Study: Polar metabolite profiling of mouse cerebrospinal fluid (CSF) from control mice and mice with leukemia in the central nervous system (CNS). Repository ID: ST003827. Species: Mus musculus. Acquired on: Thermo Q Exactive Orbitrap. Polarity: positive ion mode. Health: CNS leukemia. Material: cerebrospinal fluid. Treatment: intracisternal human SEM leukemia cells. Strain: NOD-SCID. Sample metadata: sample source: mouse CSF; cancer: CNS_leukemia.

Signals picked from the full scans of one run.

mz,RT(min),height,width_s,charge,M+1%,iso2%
74.094,0.16,7.0e5,18,-,-,-
118.086,0.36,2.3e6,16,-,-,-
149.013,0.41,1.9e5,42,-,-,-
300.168,0.46,2.5e5,60,-,-,-
98.071,0.49,3.5e5,6,-,-,-
73.076,0.49,3.4e5,6,-,-,-
131.081,0.49,1.2e5,6,-,-,-
118.086,0.54,2.5e6,10,-,-,-
118.086,0.66,2.6e6,15,-,-,-
154.990,0.76,4.0e5,7,-,-,-
73.076,0.76,2.8e5,6,-,-,-
98.071,0.76,2.6e5,6,-,-,-
117.066,0.76,1.9e5,6,-,-,-
74.113,0.79,2.0e5,21,-,-,-
88.076,0.83,1.1e6,28,-,-,-
272.137,0.83,2.2e5,84,-,-,-
118.086,0.98,2.4e6,11,-,-,-
74.080,1.09,2.1e5,33,-,-,-
118.086,1.20,2.6e6,15,-,-,-
154.990,1.20,2.8e5,8,-,-,-
124.087,1.23,9.8e5,73,-,-,-
74.098,1.25,8.2e5,16,1,10,-
276.195,1.36,3.7e5,103,-,-,-
74.079,1.36,1.6e5,16,-,-,-
178.122,1.39,4.5e5,84,1,10,-
154.990,1.45,3.4e5,16,-,-,-
118.086,1.50,2.6e6,8,-,-,-
98.071,1.53,2.6e5,10,-,-,-
73.076,1.53,1.9e5,7,-,-,-
87.055,1.53,1.8e5,7,-,-,-
144.982,1.58,2.3e6,29,-,-,-
74.098,1.61,3.4e5,29,-,-,-
417.919,1.61,2.7e5,11,3,85,-
347.534,1.61,2.3e5,10,3,71,-
491.795,1.64,1.4e6,11,2,58,-
328.199,1.64,1.3e6,10,3,53,-
379.208,1.64,1.3e6,10,2,45,-
323.527,1.64,1.1e6,11,3,58,-
384.581,1.64,7.3e5,11,3,55,-
309.523,1.64,7.1e5,11,3,56,-
223.487,1.64,4.0e5,10,3,32,-
520.798,1.64,3.4e5,14,2,64,-
513.790,1.64,2.7e5,14,-,-,-
342.862,1.64,1.8e5,8,-,-,-
576.368,1.64,1.8e5,10,-,-,-
313.692,1.64,1.5e5,7,-,-,-
263.683,1.64,1.3e5,6,-,-,-
626.376,1.64,1.3e5,7,-,-,-
403.916,1.64,1.2e5,8,-,-,-
441.787,1.66,2.5e6,11,2,50,-
294.860,1.66,2.0e6,10,3,51,-
484.787,1.66,1.7e6,18,2,52,-
357.213,1.66,1.4e6,10,2,39,-
628.193,1.66,1.0e6,11,1,53,41
463.781,1.66,1.0e6,14,2,72,-
702.211,1.66,9.2e5,13,1,62,46
554.174,1.66,8.2e5,11,-,-,-
776.230,1.66,7.6e5,11,1,72,52
850.248,1.66,5.1e5,13,1,73,64
555.175,1.66,4.9e5,8,1,53,-
425.773,1.66,3.7e5,11,2,50,-
288.687,1.66,2.9e5,11,-,-,-
376.755,1.66,2.6e5,8,-,-,-
288.938,1.66,1.7e5,11,-,-,-
656.224,1.66,1.7e5,10,-,-,-
391.761,1.69,8.4e5,13,2,27,-
699.404,1.69,7.1e5,18,-,-,-
441.769,1.69,7.0e5,11,2,47,-
371.100,1.69,6.9e5,14,-,-,-
468.974,1.69,6.9e5,6,-,-,-
463.129,1.69,4.4e5,8,-,-,-
924.267,1.69,4.0e5,13,1,73,62
223.063,1.69,3.5e5,11,-,-,-
480.156,1.69,3.5e5,8,-,-,-
582.206,1.69,3.1e5,10,-,-,-
351.242,1.69,3.1e5,8,-,-,-
202.107,1.69,2.7e5,11,-,-,-
445.119,1.69,2.5e5,8,-,-,-
297.081,1.69,2.4e5,14,-,-,-
508.187,1.69,2.4e5,8,-,-,-
757.409,1.69,2.0e5,11,-,-,-
684.201,1.69,1.9e5,10,-,-,-
536.165,1.69,1.8e5,6,-,-,-
190.071,1.69,1.6e5,10,-,-,-
730.242,1.69,1.5e5,6,-,-,-
322.193,1.72,1.8e6,11,2,39,-
444.307,1.72,6.7e5,13,-,-,-
193.138,1.72,5.6e5,16,-,-,-
392.768,1.72,3.2e5,11,-,-,-
592.273,1.72,2.0e5,6,-,-,-
74.097,1.74,5.6e5,14,-,-,-
412.766,1.74,4.7e5,13,-,-,-
512.415,1.74,2.9e5,11,-,-,-
482.404,1.74,2.8e5,10,-,-,-
567.363,1.74,2.7e5,11,-,-,-
380.336,1.74,2.1e5,6,-,-,-
339.216,1.74,1.9e5,6,-,-,-
399.249,1.77,2.6e6,14,1,17,-
599.389,1.77,2.5e6,14,1,32,8
416.242,1.77,1.6e6,11,1,22,-
